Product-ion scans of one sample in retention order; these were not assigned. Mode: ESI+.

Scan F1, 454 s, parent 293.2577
[95.090]=100.0; [81.075]=72.9; [109.107]=70.2; [225.189]=58.8; [93.075]=49.6; [121.106]=39.7; [123.120]=35.8; [145.104]=27.9; [131.088]=26.6; [149.138]=25.5; [147.121]=22.8; [95.054]=20.7; [119.090]=20.5; [105.075]=20.1; [159.120]=20.0; [107.092]=18.7; [79.063]=18.2; [97.071]=17.3; [261.223]=17.3; [135.085]=14.7

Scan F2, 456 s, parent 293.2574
[95.090]=100.0; [81.075]=67.1; [109.105]=37.7; [93.074]=20.6; [107.090]=19.2; [67.059]=17.9; [121.105]=15.2; [145.107]=15.1; [79.060]=14.6; [173.137]=13.6; [123.122]=12.9; [135.123]=11.8; [149.138]=10.9; [133.106]=10.9; [131.089]=10.4; [159.123]=9.5; [105.048]=8.5; [161.137]=8.0; [163.154]=8.0; [147.121]=7.8; [119.091]=7.2; [91.059]=6.7; [96.094]=6.4; [135.087]=6.1; [225.189]=5.9; [97.070]=5.5; [117.074]=5.4; [68.063]=5.3; [137.136]=5.3; [163.114]=4.8; [177.167]=4.4; [105.075]=4.3; [82.078]=4.3; [137.098]=4.1; [95.052]=4.0; [149.101]=4.0

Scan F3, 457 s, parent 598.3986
[595.457]=100.0; [596.461]=35.0; [311.220]=25.1; [117.095]=18.9; [462.273]=13.6; [593.350]=12.8; [99.086]=12.2; [175.137]=11.2; [103.043]=10.5; [337.259]=9.8; [569.385]=9.8; [389.253]=9.7; [157.129]=9.6; [307.230]=8.6; [108.091]=8.3; [419.233]=7.9; [361.185]=7.7; [569.878]=7.7; [87.050]=7.3; [477.267]=7.0; [463.276]=6.8; [570.377]=6.5; [303.144]=6.1; [291.222]=6.0; [596.334]=5.9; [115.080]=5.6; [157.106]=5.5; [186.129]=4.6; [205.107]=4.5; [313.204]=4.4; [562.372]=4.2; [319.246]=4.1; [140.070]=4.0; [447.290]=3.9; [535.295]=3.9

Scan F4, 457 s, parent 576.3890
[117.096]=100.0; [547.365]=68.9; [235.207]=52.6; [253.219]=48.9; [87.050]=46.5; [157.126]=42.7; [491.279]=42.4; [233.178]=36.6; [217.199]=36.2; [103.043]=36.1; [375.198]=32.7; [108.090]=32.3; [175.137]=29.2; [276.066]=28.3; [547.870]=27.4; [433.241]=25.6; [137.111]=25.0; [317.156]=24.8; [573.359]=22.9; [151.152]=22.0; [121.106]=20.7; [549.321]=18.2; [285.244]=17.3; [313.205]=17.1; [574.364]=16.5; [133.101]=15.4; [119.087]=14.8; [331.212]=14.8; [99.084]=14.4; [115.080]=14.2; [151.117]=14.2; [389.252]=13.5; [367.279]=13.0

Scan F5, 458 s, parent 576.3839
[117.096]=100.0; [175.138]=90.7; [547.868]=68.9; [276.067]=64.2; [99.085]=61.8; [547.356]=61.1; [157.127]=58.2; [573.367]=57.7; [253.222]=50.9; [108.089]=48.6; [103.044]=46.0; [375.194]=45.7; [285.247]=45.2; [491.278]=40.5; [87.048]=40.0; [100.088]=28.3; [217.198]=28.0; [549.339]=26.5; [59.058]=26.0; [187.153]=26.0; [235.209]=25.5; [95.090]=25.2; [540.368]=24.7; [133.110]=23.9; [317.163]=23.9; [135.123]=23.6; [433.243]=23.6; [153.129]=22.9; [147.122]=22.6; [161.133]=22.1; [158.128]=21.6; [163.115]=21.6; [137.110]=21.3; [233.180]=21.0; [574.374]=21.0; [274.147]=20.3

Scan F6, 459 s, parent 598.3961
[595.458]=100.0; [596.458]=32.6; [462.269]=29.2; [117.097]=23.0; [337.256]=18.9; [175.136]=15.4; [311.224]=12.7; [233.176]=12.1; [227.148]=9.8; [307.225]=8.4; [593.355]=8.3; [131.076]=7.8; [361.189]=7.1; [157.128]=6.8; [562.855]=6.8; [569.381]=6.7; [87.049]=6.5; [99.087]=6.5; [596.395]=6.3; [464.283]=6.2; [562.371]=6.0; [133.089]=5.9; [338.256]=5.9; [463.272]=5.9; [419.238]=5.8

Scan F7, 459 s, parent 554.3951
[175.136]=100.0; [87.049]=89.7; [525.350]=84.0; [108.091]=74.4; [117.095]=67.3; [233.178]=64.0; [157.129]=60.0; [525.852]=49.4; [99.084]=36.0; [103.042]=32.4; [518.344]=31.7; [135.121]=28.3; [412.364]=27.7

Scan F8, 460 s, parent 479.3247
[395.257]=100.0; [165.096]=43.0; [396.261]=21.7; [187.037]=20.5; [327.200]=13.6; [95.090]=10.8; [461.303]=10.8; [179.065]=10.5; [121.103]=9.8; [189.174]=9.4; [199.156]=9.3; [203.148]=8.4

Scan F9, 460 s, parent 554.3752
[525.351]=100.0; [117.095]=70.3; [526.352]=62.5; [131.075]=54.1; [175.137]=52.3; [145.089]=51.0; [551.355]=49.0; [99.084]=47.3; [389.213]=40.9; [233.178]=34.1; [552.360]=34.1; [525.854]=33.1; [108.088]=32.1; [313.277]=32.1; [505.295]=31.4; [115.080]=29.4; [313.197]=26.3; [516.856]=26.0; [177.117]=25.7

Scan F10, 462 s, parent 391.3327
[123.048]=100.0; [149.064]=22.8; [163.081]=16.1; [137.065]=14.2; [124.052]=6.9; [109.105]=5.2; [95.089]=4.5; [91.058]=4.3; [223.064]=4.0; [191.109]=4.0; [97.106]=3.9; [373.314]=3.9; [83.090]=3.8; [225.044]=3.6

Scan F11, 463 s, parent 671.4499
[117.096]=100.0; [175.138]=70.4; [233.178]=55.7; [131.074]=52.5; [635.425]=45.4; [642.420]=39.5; [669.431]=31.9; [668.513]=30.7; [642.931]=26.5; [635.925]=26.1; [186.128]=23.7; [157.129]=23.3; [103.045]=21.8; [668.442]=20.0; [636.426]=19.8; [347.220]=17.0; [291.228]=16.4; [101.100]=16.0; [643.434]=16.0

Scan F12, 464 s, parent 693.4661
[117.097]=100.0; [691.475]=79.3; [175.136]=76.4; [691.436]=44.2; [87.050]=44.0; [137.112]=38.5; [690.458]=36.7; [233.180]=31.1; [115.079]=30.1; [690.427]=28.5; [131.076]=24.8; [435.224]=24.0; [319.135]=23.8; [157.124]=22.5; [89.067]=22.3; [445.341]=22.1; [664.434]=20.3; [99.086]=19.3; [667.391]=18.2; [609.345]=18.0; [341.186]=17.6; [103.042]=17.2; [229.162]=17.0; [108.089]=16.8; [463.348]=16.6; [371.237]=15.6

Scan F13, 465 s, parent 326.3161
[308.298]=100.0; [309.284]=64.5; [121.105]=33.7; [135.122]=29.0; [95.090]=28.1; [81.074]=22.6; [107.090]=17.4; [83.091]=16.8; [69.077]=16.6; [97.104]=14.2; [109.107]=13.4; [93.075]=11.9; [79.059]=11.4; [149.136]=10.8; [123.122]=7.2; [186.228]=6.7; [310.283]=6.6; [97.071]=6.4; [247.245]=6.4; [62.066]=5.7; [67.060]=5.2; [96.095]=4.9; [111.119]=4.7

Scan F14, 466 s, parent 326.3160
[308.298]=100.0; [309.283]=75.2; [121.105]=37.7; [95.090]=35.0; [135.121]=31.5; [83.091]=29.0; [81.075]=25.0; [93.074]=22.0; [107.091]=21.1; [109.106]=20.9; [97.106]=17.4; [62.066]=15.3; [310.285]=14.1; [79.060]=14.1; [149.137]=13.0; [69.075]=12.7; [265.256]=9.1; [123.121]=8.9; [97.069]=7.9; [247.246]=7.5; [67.060]=7.3; [111.085]=7.2; [111.121]=6.6; [136.125]=4.5; [91.059]=4.5; [84.094]=4.3; [139.116]=4.3; [163.153]=4.0; [122.109]=3.9; [98.065]=3.7; [108.096]=3.0; [105.052]=3.0; [153.131]=2.9; [151.152]=2.9; [165.169]=2.8; [308.238]=2.3

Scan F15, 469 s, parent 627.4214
[117.095]=100.0; [175.137]=68.6; [103.044]=53.7; [598.401]=44.6; [233.178]=43.3; [624.034]=38.0; [108.091]=33.9; [157.127]=30.6; [361.183]=26.2; [87.049]=26.1; [477.270]=26.1; [598.905]=25.7; [99.084]=24.1; [335.193]=24.0; [593.356]=23.2; [419.225]=21.8; [317.182]=18.9; [115.080]=15.9; [303.145]=15.4; [157.109]=14.5; [163.099]=12.6; [535.305]=11.8; [79.072]=11.6; [137.110]=11.2; [625.914]=10.5; [420.235]=10.4; [545.361]=10.4; [313.204]=10.0; [291.224]=9.7

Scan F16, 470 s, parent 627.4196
[117.095]=100.0; [175.138]=80.8; [624.036]=59.9; [598.399]=41.7; [99.087]=37.2; [157.129]=34.1; [361.188]=33.0; [535.308]=31.6; [115.079]=30.2; [108.093]=30.0; [389.253]=27.9; [625.417]=27.7; [593.355]=26.6; [419.224]=26.5; [598.899]=26.0; [103.043]=25.9; [335.193]=25.0; [371.248]=23.7; [131.073]=22.0; [233.179]=20.3; [477.266]=20.1; [87.050]=18.9; [291.216]=18.2; [331.228]=17.8; [137.112]=17.3; [81.077]=17.1; [313.205]=15.2; [303.149]=14.7; [347.193]=13.8; [447.296]=13.1; [545.374]=12.8

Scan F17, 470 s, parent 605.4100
[165.095]=100.0; [117.097]=38.6; [175.136]=33.5; [576.385]=31.7; [603.406]=23.7; [157.126]=22.6; [433.244]=22.6; [108.091]=21.5; [602.387]=21.0; [576.890]=20.1; [375.199]=17.2; [491.286]=17.1; [99.085]=15.8; [166.098]=14.9; [103.043]=13.4; [87.049]=13.3; [115.081]=12.0; [233.181]=11.1; [79.070]=10.1; [431.392]=9.5; [313.202]=9.3; [214.049]=8.9; [161.082]=8.5; [602.054]=8.2; [101.064]=8.1; [447.293]=8.1; [137.108]=7.5; [577.388]=6.8; [131.085]=6.4; [161.120]=6.3; [291.225]=6.3; [299.146]=6.3; [149.099]=6.1; [317.156]=6.1

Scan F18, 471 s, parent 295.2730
[95.090]=100.0; [81.075]=72.5; [133.105]=71.8; [109.106]=64.6; [147.121]=51.4; [119.090]=49.0; [245.229]=45.6; [107.090]=44.1; [161.137]=40.4; [121.105]=38.3; [83.091]=37.7; [105.074]=36.5; [93.075]=33.8; [91.059]=31.4; [97.106]=29.4; [123.121]=28.9; [135.121]=27.8; [149.137]=27.2; [175.152]=23.8; [263.240]=22.9; [163.152]=19.6; [97.070]=19.4; [67.060]=19.1; [189.167]=17.9; [69.075]=17.0; [79.059]=15.8; [137.100]=15.2; [137.136]=15.1; [151.115]=15.0; [111.085]=13.1; [165.132]=11.9; [123.085]=10.9; [179.147]=9.6; [165.168]=8.5; [219.215]=8.4; [111.122]=8.4

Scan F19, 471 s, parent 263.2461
[95.090]=100.0; [81.075]=88.1; [133.106]=82.5; [245.231]=62.5; [109.105]=55.4; [105.075]=47.0; [147.121]=45.2; [93.075]=41.3; [121.105]=40.9; [119.089]=40.6; [161.136]=35.3; [91.060]=35.2; [123.120]=28.5; [107.090]=27.5; [135.120]=21.6; [149.137]=21.1; [175.150]=19.9; [79.060]=17.6; [137.136]=16.5; [163.152]=16.5; [165.166]=15.6; [67.060]=15.5; [123.083]=12.2; [83.091]=11.7; [189.165]=11.7; [203.185]=11.5; [111.086]=10.6; [97.070]=10.2; [219.214]=9.8; [137.099]=9.6; [151.115]=9.6; [134.110]=9.6; [105.051]=9.3; [179.184]=8.9; [69.076]=8.0; [97.108]=7.8

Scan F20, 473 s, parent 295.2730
[95.090]=100.0; [109.106]=70.2; [81.075]=65.9; [133.105]=58.0; [119.090]=46.6; [93.075]=43.8; [147.121]=41.8; [107.090]=40.4; [83.090]=38.7; [105.074]=37.8; [121.105]=37.6; [161.136]=34.0; [245.229]=33.2; [149.137]=30.3; [97.106]=30.2; [91.058]=29.4; [123.121]=28.7; [135.121]=28.1; [69.076]=22.5; [175.152]=21.3; [163.152]=20.6; [79.060]=19.9; [263.240]=18.3; [97.069]=17.7; [67.060]=14.8; [189.167]=13.8; [137.100]=12.8; [151.116]=11.5; [111.085]=11.0; [111.121]=10.7; [165.131]=10.7; [137.137]=10.3; [123.085]=9.6; [85.070]=9.0; [125.100]=8.1; [151.153]=7.8

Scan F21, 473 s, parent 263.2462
[95.090]=100.0; [81.075]=57.1; [133.106]=56.7; [109.106]=48.2; [105.074]=43.1; [93.075]=41.0; [91.060]=40.5; [119.089]=38.5; [121.105]=37.4; [147.121]=35.8; [245.229]=30.7; [107.090]=28.5; [161.137]=27.0; [79.060]=26.7; [123.121]=25.9; [163.153]=23.1; [135.121]=21.6; [149.137]=14.8; [189.168]=13.7; [105.054]=12.9; [137.101]=12.9; [175.153]=12.9; [97.070]=12.5; [111.084]=11.5; [123.084]=11.1; [67.059]=8.8; [134.109]=8.0; [106.076]=7.9; [246.231]=7.7; [137.137]=7.4; [97.108]=7.0; [92.063]=6.9; [110.107]=6.4; [151.150]=6.4; [165.168]=6.4; [96.094]=6.0

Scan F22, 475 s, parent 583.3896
[554.372]=100.0; [554.873]=59.7; [117.094]=40.3; [313.201]=29.1; [117.060]=26.0; [331.178]=23.0; [389.217]=21.6; [339.296]=20.3; [447.255]=20.1; [132.106]=18.3; [555.375]=18.3; [301.155]=17.0; [563.350]=16.3; [163.115]=16.1; [81.074]=15.2; [145.088]=14.7; [505.296]=14.7; [175.137]=14.4; [545.368]=14.2; [233.178]=14.0; [390.259]=13.7; [581.380]=13.5; [101.063]=13.3; [203.185]=13.3

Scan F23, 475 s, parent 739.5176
[459.360]=100.0; [263.142]=97.2; [86.101]=80.0; [120.085]=61.5; [116.075]=56.5; [737.487]=54.7; [737.987]=50.0; [233.169]=31.3; [460.363]=28.0; [261.163]=21.1; [264.145]=19.6; [346.275]=19.0; [477.370]=17.2; [364.287]=16.9; [175.137]=12.4; [478.374]=7.7; [117.096]=7.6; [347.281]=7.6; [121.088]=7.5; [624.433]=7.4; [376.225]=5.6; [461.373]=5.0; [336.289]=4.9; [133.091]=4.6; [431.360]=4.6; [117.078]=4.3; [365.297]=4.2; [87.050]=3.9; [505.337]=3.5; [187.147]=3.5; [89.065]=3.4; [99.084]=3.4; [625.437]=3.1; [157.127]=3.0; [621.423]=3.0; [262.164]=3.0

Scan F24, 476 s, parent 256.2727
[88.081]=100.0; [102.095]=64.0; [95.091]=26.7; [74.064]=20.9; [116.111]=15.5; [200.208]=15.3; [130.128]=15.1

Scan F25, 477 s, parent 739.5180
[737.485]=100.0; [737.988]=69.5; [459.361]=27.5; [263.143]=18.3; [86.102]=18.3; [120.086]=17.6; [116.075]=14.3; [117.095]=11.4; [460.363]=9.0; [175.135]=8.6; [233.170]=7.1; [264.145]=5.6; [364.286]=4.7; [261.162]=4.4; [477.365]=3.3; [99.084]=3.0; [133.091]=3.0; [389.254]=2.8; [108.091]=2.8; [371.235]=2.6; [346.275]=2.6; [157.124]=2.5; [313.208]=2.3; [87.048]=2.1; [736.457]=2.1; [438.288]=2.0

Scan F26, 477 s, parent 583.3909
[301.155]=100.0; [554.371]=73.4; [554.874]=56.2; [389.216]=42.6; [339.290]=42.0; [175.138]=30.6; [331.209]=26.4; [145.090]=25.1; [157.126]=25.1; [447.257]=20.7; [581.298]=19.7

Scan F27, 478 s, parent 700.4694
[117.095]=100.0; [175.136]=71.4; [108.090]=37.6; [103.043]=34.5; [115.079]=33.8; [233.179]=31.7; [671.447]=31.4; [87.049]=29.6; [99.084]=23.3; [157.125]=22.5; [133.091]=21.6; [177.117]=20.0; [671.945]=18.7; [449.237]=18.3; [331.214]=17.8; [89.065]=17.2; [565.322]=16.1; [623.366]=15.8; [681.405]=15.7; [166.132]=14.6; [389.260]=13.8; [507.275]=12.1; [391.194]=11.7; [566.322]=11.3; [447.306]=10.1; [672.449]=9.7; [235.181]=9.6; [313.206]=9.5; [81.037]=9.1; [175.101]=9.1; [186.125]=9.1; [697.400]=9.1; [131.074]=9.0; [392.197]=8.8

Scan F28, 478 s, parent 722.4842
[117.096]=100.0; [175.138]=84.6; [115.081]=35.5; [233.178]=32.8; [435.225]=31.9; [87.050]=25.3; [319.136]=25.3; [99.085]=24.8; [103.043]=24.6; [180.092]=23.3; [313.202]=23.0; [667.414]=23.0; [186.127]=22.6; [157.110]=22.5; [389.255]=21.5; [151.070]=20.7; [377.178]=19.9; [505.337]=18.6; [447.290]=18.2; [667.379]=17.1; [627.456]=16.9; [108.090]=16.6; [551.303]=16.6; [693.469]=16.6; [693.964]=16.0; [645.480]=15.5; [331.219]=15.1; [493.270]=15.1; [720.471]=14.8; [131.073]=14.0; [581.354]=14.0; [719.417]=13.4

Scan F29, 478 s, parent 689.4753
[117.095]=100.0; [686.425]=93.0; [623.364]=85.6; [175.137]=82.5; [333.154]=69.6; [449.232]=66.4; [681.406]=65.3; [99.086]=62.3; [103.043]=62.3; [507.275]=60.7; [391.198]=59.2; [687.430]=54.0; [565.317]=49.0; [682.413]=36.6; [624.359]=30.6; [313.206]=29.6; [686.925]=27.7; [233.182]=26.8; [133.090]=25.3; [450.243]=24.3; [508.283]=24.1; [115.079]=23.2; [186.133]=22.3; [87.050]=21.9; [147.070]=21.5; [275.112]=20.9; [157.127]=20.8; [685.936]=19.6; [207.124]=19.1; [389.253]=18.9; [429.282]=18.9; [621.350]=17.7

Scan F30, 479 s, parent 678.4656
[117.096]=100.0; [108.090]=91.5; [175.137]=79.4; [157.127]=64.3; [233.178]=61.5; [87.049]=53.4; [675.434]=36.2; [115.078]=31.7; [637.378]=31.2; [103.045]=29.9; [99.085]=25.8; [579.328]=25.3; [521.294]=25.2; [675.471]=23.7; [137.111]=19.8; [447.294]=19.8; [79.067]=19.1; [676.427]=18.3; [505.331]=18.0; [649.433]=17.2; [131.073]=16.1; [347.171]=16.1; [377.219]=15.6; [463.254]=15.4; [166.131]=15.2; [649.931]=13.9; [650.434]=13.8; [88.053]=13.6; [405.212]=13.6; [331.207]=13.5; [101.101]=12.3; [313.199]=12.0; [642.400]=11.8

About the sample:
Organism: Mus musculus
Instrument: impact
Preparation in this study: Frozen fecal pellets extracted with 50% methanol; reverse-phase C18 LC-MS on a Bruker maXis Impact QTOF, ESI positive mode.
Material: feces
Health: Chagas disease (infected)
Infection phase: post
Latitude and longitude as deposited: 32.84 N, 117.26 W
Treatment: Trypanosoma cruzi infection (CL+Luc)
Extract: 50% methanol
Time: day 17 post-infection
Method: LC-MS C18 positive ESI, maXis Impact
Accession: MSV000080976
